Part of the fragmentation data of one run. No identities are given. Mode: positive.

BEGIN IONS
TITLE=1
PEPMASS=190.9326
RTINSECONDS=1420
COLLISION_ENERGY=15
150.917 999
132.906 981
135.045 926
174.873 381
183.950 381
168.921 345
107.049 309
124.953 291
173.959 291
113.045 272
134.898 254
END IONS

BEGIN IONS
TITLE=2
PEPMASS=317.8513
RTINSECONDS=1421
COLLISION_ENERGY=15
233.836 999
294.904 962
209.878 902
139.823 701
243.822 661
250.852 641
215.825 621
217.876 601
214.041 561
131.084 558
234.835 548
136.065 541
229.882 541
277.853 501
END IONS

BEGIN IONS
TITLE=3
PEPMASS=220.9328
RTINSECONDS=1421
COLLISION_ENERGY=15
133.911 999
133.068 853
132.902 616
147.910 415
134.905 391
135.914 344
177.926 308
134.917 284
152.928 272
137.963 261
143.076 249
153.910 225
197.958 200
133.916 193
END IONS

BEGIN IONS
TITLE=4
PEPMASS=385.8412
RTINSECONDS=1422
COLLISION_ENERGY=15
229.876 999
327.799 851
188.919 611
266.994 611
267.809 592
266.912 574
283.846 518
287.849 518
346.896 518
293.838 500
256.844 426
277.837 426
184.891 407
226.012 407
END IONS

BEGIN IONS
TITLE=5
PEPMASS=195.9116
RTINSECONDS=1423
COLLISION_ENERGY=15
141.051 999
151.923 648
108.054 526
138.948 487
138.953 455
125.006 421
139.921 421
121.936 386
132.903 315
133.912 263
140.945 263
END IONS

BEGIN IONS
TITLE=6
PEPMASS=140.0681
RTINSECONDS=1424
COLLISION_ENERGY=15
106.235 999
END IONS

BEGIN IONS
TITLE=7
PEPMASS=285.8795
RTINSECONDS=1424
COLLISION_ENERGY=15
209.874 999
227.883 233
210.874 217
212.870 197
245.898 184
192.870 184
191.078 153
208.888 148
210.883 108
212.879 97
195.896 83
260.856 81
204.906 79
210.216 74
END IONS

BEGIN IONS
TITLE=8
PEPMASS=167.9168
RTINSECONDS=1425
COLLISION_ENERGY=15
121.076 999
134.943 648
100.892 432
END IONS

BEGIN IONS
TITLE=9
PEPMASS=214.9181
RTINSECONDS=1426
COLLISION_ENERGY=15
158.929 999
140.917 613
153.913 605
141.011 577
202.056 394
133.916 380
152.903 324
157.922 295
149.905 253
136.922 239
148.939 222
140.913 145
END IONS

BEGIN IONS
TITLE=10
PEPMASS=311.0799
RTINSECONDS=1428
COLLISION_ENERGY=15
209.875 999
211.871 553
209.869 321
250.898 252
210.876 161
251.901 160
229.882 134
193.059 129
251.908 121
227.884 115
173.032 112
233.833 107
286.797 105
206.875 85
END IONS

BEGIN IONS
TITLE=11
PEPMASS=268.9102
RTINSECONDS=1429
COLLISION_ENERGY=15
192.868 999
187.852 863
138.094 818
234.893 818
171.859 777
162.908 749
210.881 704
194.869 681
156.890 659
180.892 659
209.872 659
155.859 613
248.897 613
212.878 590
END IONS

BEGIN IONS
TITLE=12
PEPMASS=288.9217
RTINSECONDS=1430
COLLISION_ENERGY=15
212.877 999
114.877 826
209.869 805
216.876 694
243.091 644
247.884 627
272.848 611
219.886 528
173.857 495
158.925 479
193.892 446
182.871 424
128.871 413
190.921 413
END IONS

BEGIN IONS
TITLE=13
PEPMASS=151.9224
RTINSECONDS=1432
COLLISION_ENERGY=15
134.940 999
END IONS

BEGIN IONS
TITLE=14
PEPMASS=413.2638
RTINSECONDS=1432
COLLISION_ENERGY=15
301.138 999
181.946 861
302.139 827
262.803 775
171.859 586
283.817 586
413.270 568
356.873 517
332.801 465
288.784 431
329.816 396
108.960 379
248.827 379
262.772 379
END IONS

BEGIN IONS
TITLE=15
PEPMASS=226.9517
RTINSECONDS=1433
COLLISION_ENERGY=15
132.901 999
150.916 967
150.912 852
149.907 656
155.862 532
161.955 470
174.916 458
157.893 370
188.105 285
169.910 260
193.999 260
133.909 235
174.087 235
167.912 198
END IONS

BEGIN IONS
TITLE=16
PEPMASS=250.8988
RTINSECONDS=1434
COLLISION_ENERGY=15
132.905 999
158.889 440
158.903 373
194.906 253
133.899 239
184.874 239
189.849 216
129.864 209
168.915 209
149.904 201
173.866 193
133.908 179
163.906 179
190.830 171
END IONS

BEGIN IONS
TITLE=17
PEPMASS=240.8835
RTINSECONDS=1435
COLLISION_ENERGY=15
133.912 999
179.083 626
180.922 546
197.035 453
234.735 413
187.147 400
225.873 386
136.905 333
160.917 320
176.907 306
136.914 280
113.961 266
194.883 253
209.888 253
END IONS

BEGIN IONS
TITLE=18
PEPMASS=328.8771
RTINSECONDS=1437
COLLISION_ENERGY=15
287.849 999
217.841 551
292.870 463
209.871 420
188.879 353
251.828 323
268.867 279
270.881 272
269.844 265
241.042 257
194.872 243
253.851 243
249.831 228
252.843 228
END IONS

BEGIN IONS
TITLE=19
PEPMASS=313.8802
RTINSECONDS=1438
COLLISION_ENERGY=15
189.842 999
255.875 629
209.867 489
155.091 466
180.902 419
214.263 408
172.860 384
234.842 384
251.869 373
133.101 349
162.945 349
189.848 305
197.035 303
271.916 280
END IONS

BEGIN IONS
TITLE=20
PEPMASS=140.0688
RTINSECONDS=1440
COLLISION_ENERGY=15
100.957 999
131.342 963
END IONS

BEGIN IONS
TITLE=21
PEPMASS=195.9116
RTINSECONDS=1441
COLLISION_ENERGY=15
120.953 999
168.090 785
128.062 500
193.968 471
136.930 470
120.986 452
137.901 428
136.892 404
153.897 380
183.149 357
END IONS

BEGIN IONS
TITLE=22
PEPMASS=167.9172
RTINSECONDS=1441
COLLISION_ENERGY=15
131.878 999
164.467 825
137.058 722
132.900 652
END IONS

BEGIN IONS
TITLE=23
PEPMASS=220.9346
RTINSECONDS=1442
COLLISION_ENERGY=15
116.911 999
132.900 763
134.920 563
151.922 527
136.902 418
133.975 363
176.895 345
203.080 345
136.877 345
111.890 327
112.953 272
125.039 272
133.915 272
159.131 272
END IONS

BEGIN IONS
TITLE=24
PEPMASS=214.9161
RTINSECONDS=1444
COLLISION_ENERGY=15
155.864 999
136.903 924
203.083 805
173.082 751
152.978 641
151.926 513
133.914 415
132.901 384
147.925 330
150.919 293
169.866 275
155.860 269
END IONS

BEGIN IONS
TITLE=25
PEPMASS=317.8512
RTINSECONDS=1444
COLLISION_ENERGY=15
172.113 999
163.048 851
156.885 770
202.078 728
218.873 728
235.845 624
180.893 583
216.825 541
206.932 520
283.884 520
169.878 437
170.911 437
206.828 437
157.893 416
END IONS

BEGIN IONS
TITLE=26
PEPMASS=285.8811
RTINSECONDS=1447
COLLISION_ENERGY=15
209.872 999
227.887 331
211.872 157
128.961 91
229.869 84
251.898 74
192.872 72
182.891 72
227.874 71
250.901 70
210.873 64
245.891 62
208.876 60
211.885 57
END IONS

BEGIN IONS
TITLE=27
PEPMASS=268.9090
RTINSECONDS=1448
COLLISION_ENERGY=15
210.882 999
233.856 844
189.870 710
156.886 657
180.918 576
173.848 536
198.930 522
211.869 482
162.916 473
230.887 442
162.911 419
221.887 415
118.920 402
116.909 401
END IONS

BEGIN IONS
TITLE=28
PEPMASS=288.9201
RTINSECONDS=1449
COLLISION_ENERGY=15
211.870 999
251.922 955
230.875 749
231.865 646
231.841 529
227.092 500
270.907 500
232.861 485
173.860 411
192.874 411
227.881 397
195.841 382
198.934 353
251.901 353
END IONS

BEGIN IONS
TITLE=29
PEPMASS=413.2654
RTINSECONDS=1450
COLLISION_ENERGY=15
265.805 999
260.771 670
188.939 645
340.845 506
371.846 443
335.889 417
195.884 405
311.788 392
245.795 379
249.831 367
255.867 367
249.845 354
269.805 354
349.751 354
END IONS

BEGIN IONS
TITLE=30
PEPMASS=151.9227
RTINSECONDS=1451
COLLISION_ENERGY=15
116.937 999
129.460 937
118.182 593
142.213 593
112.971 531
END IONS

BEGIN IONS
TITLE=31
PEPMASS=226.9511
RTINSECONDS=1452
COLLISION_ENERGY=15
149.906 999
167.917 516
150.913 431
153.904 405
184.090 405
132.900 379
132.907 296
190.930 267
133.903 250
168.932 241
138.997 207
194.907 198
184.877 190
185.926 172
END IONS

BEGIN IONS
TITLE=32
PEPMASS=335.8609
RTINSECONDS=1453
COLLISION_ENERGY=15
206.899 999
171.861 572
144.869 445
167.171 445
234.863 395
254.847 386
164.927 346
232.846 297
153.065 287
152.908 277
253.885 267
262.963 267
233.857 257
276.196 257
END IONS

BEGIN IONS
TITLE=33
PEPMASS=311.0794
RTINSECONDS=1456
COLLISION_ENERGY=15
209.871 999
210.872 515
250.900 487
268.909 321
209.878 318
192.873 304
144.935 271
151.863 249
227.886 238
262.858 221
174.892 199
172.868 188
264.845 183
244.063 177
END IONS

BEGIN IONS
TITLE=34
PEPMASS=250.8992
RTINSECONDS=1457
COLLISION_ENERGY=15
132.909 999
194.907 433
167.920 345
150.916 300
196.920 292
144.905 278
129.918 248
199.924 248
149.914 246
166.928 230
190.940 230
217.034 230
139.865 212
151.866 212
END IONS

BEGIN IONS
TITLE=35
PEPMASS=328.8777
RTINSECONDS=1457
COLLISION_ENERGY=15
287.844 999
245.915 809
267.845 696
233.836 619
272.843 569
270.873 493
204.837 443
239.179 430
247.846 430
251.828 430
271.837 430
315.880 430
226.852 379
274.058 379
END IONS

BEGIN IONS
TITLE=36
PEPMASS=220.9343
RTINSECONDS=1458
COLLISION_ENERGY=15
133.912 999
149.905 320
151.926 279
176.106 238
132.955 227
181.805 207
133.901 196
168.950 186
179.109 186
104.993 165
150.916 165
END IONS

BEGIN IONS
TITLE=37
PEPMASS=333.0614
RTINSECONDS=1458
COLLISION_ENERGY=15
141.902 999
289.864 880
187.889 856
234.832 856
311.078 828
274.851 799
127.990 736
254.879 714
292.907 714
299.841 714
211.829 685
233.832 685
201.867 680
252.847 657
END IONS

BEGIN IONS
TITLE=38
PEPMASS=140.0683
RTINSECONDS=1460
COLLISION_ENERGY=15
121.044 999
102.362 587
END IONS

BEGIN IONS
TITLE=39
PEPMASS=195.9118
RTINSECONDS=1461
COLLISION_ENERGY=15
138.955 999
143.080 509
154.064 302
181.922 283
151.975 264
END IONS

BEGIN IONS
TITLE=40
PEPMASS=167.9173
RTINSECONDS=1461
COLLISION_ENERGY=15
122.957 999
104.946 863
END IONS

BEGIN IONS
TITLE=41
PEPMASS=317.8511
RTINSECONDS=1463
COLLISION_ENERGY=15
232.827 999
184.885 687
244.825 412
101.075 387
207.142 362
238.873 362
145.102 337
262.889 337
259.956 325
189.866 312
209.867 300
240.876 300
278.851 287
147.115 275
END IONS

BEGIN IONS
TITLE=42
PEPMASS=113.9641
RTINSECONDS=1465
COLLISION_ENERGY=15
101.821 999
END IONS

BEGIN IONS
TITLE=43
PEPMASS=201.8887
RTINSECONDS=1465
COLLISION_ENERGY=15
165.976 999
113.025 782
144.869 739
117.060 695
END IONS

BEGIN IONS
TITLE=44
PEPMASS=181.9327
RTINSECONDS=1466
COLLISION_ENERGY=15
122.950 999
169.072 847
136.083 608
167.065 543
155.061 493
120.954 478
122.961 456
END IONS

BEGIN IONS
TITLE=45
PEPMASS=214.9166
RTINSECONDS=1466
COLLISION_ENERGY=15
158.932 999
113.063 786
118.923 732
112.990 624
150.903 597
149.908 569
123.945 542
132.904 530
130.932 515
132.909 473
150.915 461
129.905 454
156.960 434
145.875 429
END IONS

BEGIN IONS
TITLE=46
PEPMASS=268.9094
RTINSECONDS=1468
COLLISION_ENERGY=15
210.878 999
209.874 759
260.163 557
172.109 507
192.865 461
192.873 447
122.947 388
153.922 388
206.900 288
125.890 278
192.886 278
153.948 259
182.132 239
173.854 219
END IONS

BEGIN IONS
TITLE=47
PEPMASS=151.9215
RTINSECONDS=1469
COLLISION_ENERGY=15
110.039 999
118.921 764
END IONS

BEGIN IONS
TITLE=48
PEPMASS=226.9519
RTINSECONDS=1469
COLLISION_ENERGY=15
149.908 999
124.089 692
172.116 676
132.903 645
163.156 599
175.897 599
134.907 569
128.894 461
141.916 445
128.909 430
121.009 384
156.893 384
141.986 353
197.217 351
END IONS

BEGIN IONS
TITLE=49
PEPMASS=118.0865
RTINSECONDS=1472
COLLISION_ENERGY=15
114.002 999
END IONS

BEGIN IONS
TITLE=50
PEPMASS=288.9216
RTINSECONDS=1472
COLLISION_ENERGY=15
211.866 999
182.162 784
122.953 749
128.871 570
193.889 523
176.855 511
232.828 463
134.907 451
201.169 440
144.866 428
213.885 428
172.864 416
224.832 380
198.904 368
END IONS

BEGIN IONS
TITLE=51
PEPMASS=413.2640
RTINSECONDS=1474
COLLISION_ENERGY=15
244.028 999
283.819 856
308.835 856
356.365 820
327.380 749
204.831 724
336.806 719
264.805 714
247.818 696
116.989 642
189.020 642
326.812 630
308.090 606
249.836 589
END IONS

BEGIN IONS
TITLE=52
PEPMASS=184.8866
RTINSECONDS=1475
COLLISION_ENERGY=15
140.967 999
149.904 999
116.930 870
114.913 580
102.097 483
162.046 483
122.955 451
END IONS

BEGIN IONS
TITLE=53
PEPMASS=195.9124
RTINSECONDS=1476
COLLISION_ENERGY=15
156.955 999
150.965 663
150.911 599
120.954 488
158.939 444
132.900 377
149.001 333
END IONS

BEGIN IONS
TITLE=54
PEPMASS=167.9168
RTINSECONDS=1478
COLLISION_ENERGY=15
152.897 999
116.935 504
162.034 384
END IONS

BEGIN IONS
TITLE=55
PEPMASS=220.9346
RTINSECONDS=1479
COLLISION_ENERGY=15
133.911 999
132.902 746
151.920 675
111.894 455
107.085 379
103.993 303
159.926 273
157.981 243
194.886 212
219.100 190
152.907 182
117.066 167
132.981 167
203.847 159
END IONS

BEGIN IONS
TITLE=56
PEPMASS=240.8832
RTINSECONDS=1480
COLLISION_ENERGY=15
132.901 999
151.923 593
136.905 555
155.862 555
206.928 536
167.917 478
190.870 478
198.931 325
133.914 323
111.905 306
167.865 306
190.934 306
141.892 287
174.883 268
END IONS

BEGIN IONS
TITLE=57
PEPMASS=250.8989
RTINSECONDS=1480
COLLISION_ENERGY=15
132.905 999
224.072 622
149.906 528
180.920 509
175.881 490
150.915 471
146.049 452
172.924 452
128.063 434
167.917 424
155.066 377
225.165 377
186.875 377
198.930 376
END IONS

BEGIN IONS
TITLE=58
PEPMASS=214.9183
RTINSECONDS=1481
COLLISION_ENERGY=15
136.945 999
132.902 950
112.926 779
173.872 609
149.911 560
118.931 536
211.842 512
168.172 487
121.064 486
141.010 463
167.914 463
134.910 453
142.912 439
144.065 366
END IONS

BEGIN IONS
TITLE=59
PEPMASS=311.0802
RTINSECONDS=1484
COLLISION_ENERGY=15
209.873 999
210.872 283
229.890 188
227.883 171
211.868 147
251.905 142
250.900 118
244.848 82
245.894 82
192.867 70
189.847 62
158.927 55
173.059 53
191.860 50
END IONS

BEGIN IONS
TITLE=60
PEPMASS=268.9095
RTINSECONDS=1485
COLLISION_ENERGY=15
210.881 999
212.868 555
143.083 504
136.046 444
160.886 434
140.964 404
120.911 373
195.110 333
224.947 323
198.932 313
228.890 304
228.271 282
246.910 282
139.053 272
END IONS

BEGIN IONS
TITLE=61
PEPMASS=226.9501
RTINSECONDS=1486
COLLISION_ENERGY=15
149.907 999
132.904 688
168.924 421
133.910 364
156.888 329
112.900 314
195.950 279
174.089 271
148.910 200
202.074 193
164.933 186
159.148 164
136.932 157
150.919 157
END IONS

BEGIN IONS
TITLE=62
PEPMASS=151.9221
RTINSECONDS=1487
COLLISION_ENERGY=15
109.019 999
100.957 779
118.921 612
126.044 595
140.044 500
113.965 333
119.964 333
END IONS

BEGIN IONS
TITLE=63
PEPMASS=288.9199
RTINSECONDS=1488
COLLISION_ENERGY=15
212.869 999
210.874 765
172.868 696
212.863 569
245.153 456
213.871 408
211.865 391
233.841 384
233.859 384
189.864 360
214.840 336
232.830 336
120.884 312
258.173 312
END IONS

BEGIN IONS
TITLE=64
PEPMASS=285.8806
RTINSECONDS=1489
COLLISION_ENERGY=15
209.875 999
209.870 965
227.884 602
192.869 203
210.880 194
172.855 170
210.871 161
136.880 160
193.870 142
205.865 142
132.905 124
127.887 112
245.893 106
207.877 94
END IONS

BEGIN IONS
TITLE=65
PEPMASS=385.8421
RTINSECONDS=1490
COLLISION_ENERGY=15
299.083 999
344.816 823
236.850 783
136.062 764
192.863 744
280.772 744
369.833 725
267.844 705
110.954 666
286.789 666
359.073 646
135.090 586
281.761 568
323.801 568
END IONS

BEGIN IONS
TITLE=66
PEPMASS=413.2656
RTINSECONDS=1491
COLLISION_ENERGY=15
281.806 999
413.263 822
203.997 806
329.815 790
356.856 725
355.809 660
177.999 612
287.782 596
336.324 564
394.791 504
399.159 451
182.149 435
236.907 419
250.802 419
END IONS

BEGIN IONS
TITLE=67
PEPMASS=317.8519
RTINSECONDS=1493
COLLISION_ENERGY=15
186.923 999
240.895 975
209.871 928
209.831 833
212.865 761
198.013 690
250.095 666
214.849 619
239.287 619
134.942 595
217.927 595
184.843 547
202.827 547
171.976 500
END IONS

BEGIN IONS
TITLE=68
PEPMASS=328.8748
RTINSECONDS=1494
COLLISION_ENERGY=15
196.859 999
270.844 792
269.839 716
252.841 679
249.835 650
187.829 641
140.918 622
289.835 622
216.856 584
159.957 528
208.819 509
250.830 509
173.863 471
232.904 452
END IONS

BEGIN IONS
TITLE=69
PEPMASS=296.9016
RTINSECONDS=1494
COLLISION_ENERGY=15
171.859 999
209.875 895
189.868 739
190.074 583
127.889 458
190.879 427
156.890 416
192.884 364
200.879 354
207.863 343
216.850 333
195.877 312
211.891 310
233.860 302
END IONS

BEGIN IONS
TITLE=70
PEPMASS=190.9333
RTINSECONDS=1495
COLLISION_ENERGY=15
132.905 999
107.049 965
135.046 267
134.940 186
150.916 182
132.069 169
158.869 169
134.056 163
104.865 134
130.909 133
134.896 116
116.929 110
175.913 99
104.959 93
END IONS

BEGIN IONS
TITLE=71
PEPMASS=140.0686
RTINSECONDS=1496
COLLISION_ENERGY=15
108.677 999
140.070 933
122.693 709
124.007 523
END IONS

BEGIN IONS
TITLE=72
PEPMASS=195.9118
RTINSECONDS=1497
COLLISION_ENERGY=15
132.902 999
139.953 661
154.911 547
156.963 547
138.952 524
138.964 456
165.058 433
174.971 433
120.952 365
131.060 342
END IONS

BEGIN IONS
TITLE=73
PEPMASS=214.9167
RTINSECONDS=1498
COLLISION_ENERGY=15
201.049 999
150.910 835
132.940 442
185.888 426
130.926 410
132.897 393
199.084 377
138.989 360
133.912 344
124.967 311
132.902 311
113.962 279
145.986 279
135.907 246
END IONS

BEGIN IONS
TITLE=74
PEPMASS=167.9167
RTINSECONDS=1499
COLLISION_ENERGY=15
108.024 999
138.965 999
104.957 759
157.893 759
112.085 679
152.902 599
END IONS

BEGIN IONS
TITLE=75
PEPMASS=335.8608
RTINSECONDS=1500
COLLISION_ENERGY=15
234.831 999
179.927 613
132.902 545
189.867 511
162.885 454
178.858 431
222.913 397
130.052 352
217.865 352
233.862 329
206.850 318
181.092 295
261.861 295
299.833 295
END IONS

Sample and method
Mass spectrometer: Waters SYNAPT G2-S
